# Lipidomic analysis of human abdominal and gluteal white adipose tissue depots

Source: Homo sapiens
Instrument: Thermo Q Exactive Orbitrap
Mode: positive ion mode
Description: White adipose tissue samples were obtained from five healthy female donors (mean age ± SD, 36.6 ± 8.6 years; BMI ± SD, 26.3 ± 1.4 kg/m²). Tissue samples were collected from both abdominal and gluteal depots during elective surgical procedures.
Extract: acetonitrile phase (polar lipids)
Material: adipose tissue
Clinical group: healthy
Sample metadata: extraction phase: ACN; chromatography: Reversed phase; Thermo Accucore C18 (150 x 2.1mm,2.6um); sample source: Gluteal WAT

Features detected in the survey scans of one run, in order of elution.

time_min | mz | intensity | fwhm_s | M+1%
11.47 | 549.9192 | 7.4e4 | 37 | -
11.52 | 944.5598 | 5.7e5 | 19 | 51
11.52 | 866.5399 | 4.5e5 | 16 | -
11.52 | 706.5759 | 4.0e5 | 19 | 45
11.52 | 762.5032 | 3.8e5 | 11 | 35
11.52 | 688.5278 | 2.8e5 | 16 | 56
11.52 | 768.4834 | 1.8e5 | 11 | -
11.52 | 550.6298 | 1.7e5 | 27 | -
11.52 | 831.6332 | 1.5e5 | 22 | -
11.52 | 655.3372 | 1.4e5 | 316 | -
11.52 | 906.5522 | 1.0e5 | 19 | -
11.56 | 880.5071 | 3.9e5 | 11 | 69
11.56 | 786.6998 | 3.7e5 | 16 | -
11.56 | 822.6350 | 3.6e5 | 21 | 68
11.56 | 692.5218 | 2.6e5 | 13 | -
11.56 | 948.4926 | 2.1e5 | 13 | -
11.56 | 1012.5425 | 1.7e5 | 35 | 68
11.56 | 777.6142 | 9.4e4 | 11 | -
11.61 | 694.4954 | 1.0e5 | 37 | -
11.61 | 628.5010 | 1.0e5 | 35 | -
11.65 | 283.2638 | 1.7e5 | 1744 | -
11.65 | 686.5592 | 1.7e5 | 29 | -
11.65 | 565.3887 | 9.4e4 | 97 | -
11.65 | 840.6408 | 9.0e4 | 16 | -
11.65 | 490.4265 | 8.7e4 | 18 | -
11.70 | 575.4668 | 8.3e4 | 19 | -
11.70 | 257.0999 | 7.2e4 | 18 | -
11.74 | 796.5256 | 3.0e5 | 16 | 51
11.74 | 591.4612 | 1.9e5 | 13 | -
11.74 | 586.5044 | 1.4e5 | 11 | -
11.74 | 864.7680 | 8.1e4 | 48 | -
11.78 | 822.5984 | 1.1e5 | 13 | -
11.78 | 424.8974 | 8.9e4 | 29 | -
11.83 | 856.5081 | 2.3e5 | 13 | -
11.83 | 902.5856 | 1.7e5 | 13 | 44
11.83 | 866.5880 | 1.6e5 | 13 | -
11.83 | 772.5426 | 1.4e5 | 26 | -
11.83 | 261.0929 | 8.0e4 | 43 | -
11.83 | 457.2739 | 6.5e4 | 13 | -
11.83 | 277.2166 | 6.4e4 | 16 | -
11.87 | 363.2940 | 8.9e4 | 302 | -
11.87 | 651.8676 | 8.2e4 | 24 | -
11.92 | 834.5603 | 3.3e5 | 19 | 46
11.92 | 575.4926 | 3.0e5 | 13 | -
11.92 | 1147.7369 | 1.8e5 | 13 | -
11.92 | 659.4830 | 1.1e5 | 45 | -
11.92 | 408.2310 | 1.1e5 | 197 | -
11.92 | 400.1819 | 8.8e4 | 26 | -
11.92 | 530.4071 | 8.5e4 | 387 | -
11.92 | 505.3910 | 7.8e4 | 32 | -
11.92 | 504.8602 | 7.5e4 | 32 | -
11.92 | 490.8704 | 6.6e4 | 16 | -
11.96 | 797.6556 | 2.8e5 | 32 | 50
11.96 | 568.5793 | 1.7e5 | 11 | -
11.96 | 984.7073 | 1.4e5 | 19 | -
11.96 | 290.8670 | 8.7e4 | 29 | -
12.00 | 824.6167 | 4.7e5 | 21 | 61
12.00 | 692.8345 | 9.2e4 | 13 | -
12.00 | 410.8572 | 8.5e4 | 26 | -
12.00 | 573.8501 | 8.1e4 | 26 | -
12.00 | 306.8524 | 7.7e4 | 24 | -
12.05 | 794.5713 | 3.8e5 | 11 | -
12.05 | 958.6903 | 1.7e5 | 11 | -
12.05 | 848.6529 | 1.0e5 | 16 | -
12.05 | 358.8544 | 9.2e4 | 29 | -
12.05 | 265.1802 | 7.7e4 | 37 | -
12.05 | 257.1371 | 6.8e4 | 29 | -
12.05 | 300.2175 | 6.8e4 | 24 | -
12.09 | 840.5740 | 1.9e5 | 16 | -
12.09 | 675.5189 | 1.9e5 | 29 | -
12.09 | 660.5578 | 1.1e5 | 11 | -
12.09 | 417.3467 | 8.2e4 | 16 | -
12.09 | 483.3428 | 7.9e4 | 278 | -
12.14 | 772.5219 | 3.3e5 | 16 | 49
12.14 | 792.5529 | 3.1e5 | 13 | -
12.14 | 670.5639 | 1.6e5 | 32 | -
12.18 | 1131.7612 | 3.0e5 | 11 | 89
12.18 | 616.5010 | 2.9e5 | 11 | -
12.18 | 1126.8055 | 2.4e5 | 11 | 80
12.18 | 352.2468 | 1.4e5 | 332 | -
12.18 | 665.5135 | 1.2e5 | 13 | -
12.18 | 339.2898 | 1.0e5 | 91 | -
12.18 | 612.5562 | 9.0e4 | 27 | -
12.18 | 553.3917 | 8.9e4 | 129 | -
12.18 | 371.3277 | 8.3e4 | 110 | -
12.18 | 460.3642 | 7.3e4 | 53 | -
12.23 | 563.4664 | 5.7e5 | 13 | -
12.23 | 864.5119 | 5.1e5 | 13 | 59
12.23 | 584.5266 | 3.7e5 | 16 | 35
12.23 | 744.1721 | 3.3e5 | 16 | 63
12.23 | 814.4971 | 3.0e5 | 13 | 43
12.23 | 932.4994 | 2.8e5 | 13 | 67
12.23 | 800.5605 | 2.8e5 | 13 | 54
12.23 | 365.2782 | 2.4e5 | 19 | -
12.23 | 453.4430 | 2.4e5 | 13 | -
12.23 | 860.6158 | 2.1e5 | 13 | -
12.23 | 767.6062 | 1.9e5 | 11 | -
12.23 | 854.4826 | 1.8e5 | 11 | -
12.23 | 881.5032 | 1.7e5 | 11 | -
12.23 | 822.5414 | 1.3e5 | 19 | -
